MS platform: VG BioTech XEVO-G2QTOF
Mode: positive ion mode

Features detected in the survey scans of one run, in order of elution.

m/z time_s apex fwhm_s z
408.266 283 1.3e2 2 -
535.225 283 1.3e2 2 -
185.082 283 1.7e2 2 -
753.314 283 1.7e2 2 1
552.259 283 1.6e2 2 -
425.270 283 1.2e2 2 -
183.139 283 1.2e2 3 -
139.076 283 1.7e2 3 -
592.280 283 1.7e2 1 -
533.214 283 3.3e2 3 -
89.508 283 1.2e2 2 -
141.091 283 1.2e2 2 -
552.242 284 3.6e2 2 -
458.202 284 3.8e2 2 1
574.282 284 2.3e2 2 -
133.097 284 1.8e2 2 -
145.048 284 1.5e2 4 -
435.247 284 1.9e2 3 -
153.128 284 1.2e2 4 -
149.931 284 1.2e2 2 -
130.967 284 4.0e2 2 -
169.975 284 3.1e2 2 -
502.267 284 2.9e2 3 -
133.102 284 2.8e2 2 -
195.993 284 1.3e2 2 -
549.216 284 1.2e2 1 -
421.194 285 2.1e2 2 -
794.353 285 1.5e2 2 -
549.211 285 1.3e2 1 -
440.201 286 2.5e2 3 -
783.382 286 1.1e2 2 -
102.033 286 1.9e2 3 -
308.090 286 2.2e2 3 -
111.521 286 2.1e2 1 -
142.122 286 2.1e2 6 -
426.154 286 1.6e2 2 -
455.260 286 1.3e2 1 -
427.163 286 3.6e2 2 -
551.235 286 2.2e2 2 1
835.301 286 1.8e2 4 -
128.947 286 1.8e2 3 -
649.214 286 1.1e2 3 -
610.304 287 2.5e2 3 -
681.283 287 2.2e2 3 -
175.145 287 2.0e2 2 -
609.356 287 1.5e2 1 -
209.155 287 3.1e2 5 -
133.098 287 2.1e2 1 -
155.105 287 2.0e2 2 -
681.308 287 1.9e2 1 -
181.122 287 1.6e2 1 -
123.078 287 1.5e2 1 -
365.146 287 1.1e2 1 -
171.991 287 2.5e2 1 -
453.275 287 2.3e2 1 -
472.281 287 1.9e2 3 -
459.322 287 1.7e2 5 -
211.166 287 1.7e2 2 -
148.062 287 1.3e2 3 -
447.306 287 2.0e2 3 -
237.146 287 1.9e2 2 -
141.091 287 1.7e2 3 -
435.249 287 1.6e2 2 -
425.271 287 1.5e2 2 -
141.958 287 1.4e2 3 -
285.184 287 1.4e2 1 -
190.957 287 1.3e2 4 -
489.293 288 2.1e2 2 -
459.277 288 1.8e2 2 -
407.253 288 1.6e2 2 -
113.017 288 1.4e2 1 -
460.311 288 1.3e2 2 -
158.006 288 1.3e2 1 -
453.265 288 3.7e2 2 -
187.096 288 3.1e2 1 -
209.150 288 2.6e2 1 -
610.323 288 2.2e2 2 -
663.302 288 1.6e2 1 -
197.120 288 1.6e2 1 -
95.085 288 1.5e2 1 -
151.075 288 1.9e2 3 -
851.286 288 1.6e2 2 -
472.273 288 1.5e2 1 -
199.988 288 1.4e2 2 -
123.116 288 1.4e2 2 -
438.204 288 3.8e2 1 -
441.285 288 3.5e2 2 -
125.097 288 2.5e2 6 -
531.189 288 1.2e2 1 -
423.293 288 2.1e2 2 -
579.399 288 1.9e2 2 -
624.276 289 4.0e2 1 -
441.298 289 3.9e2 6 1
184.983 289 1.6e2 4 -
154.989 289 1.6e2 3 -
489.284 289 1.3e2 1 -
308.085 289 1.2e2 3 -
139.074 289 1.2e2 3 -
567.217 289 1.2e2 3 -
423.287 289 3.2e2 5 -
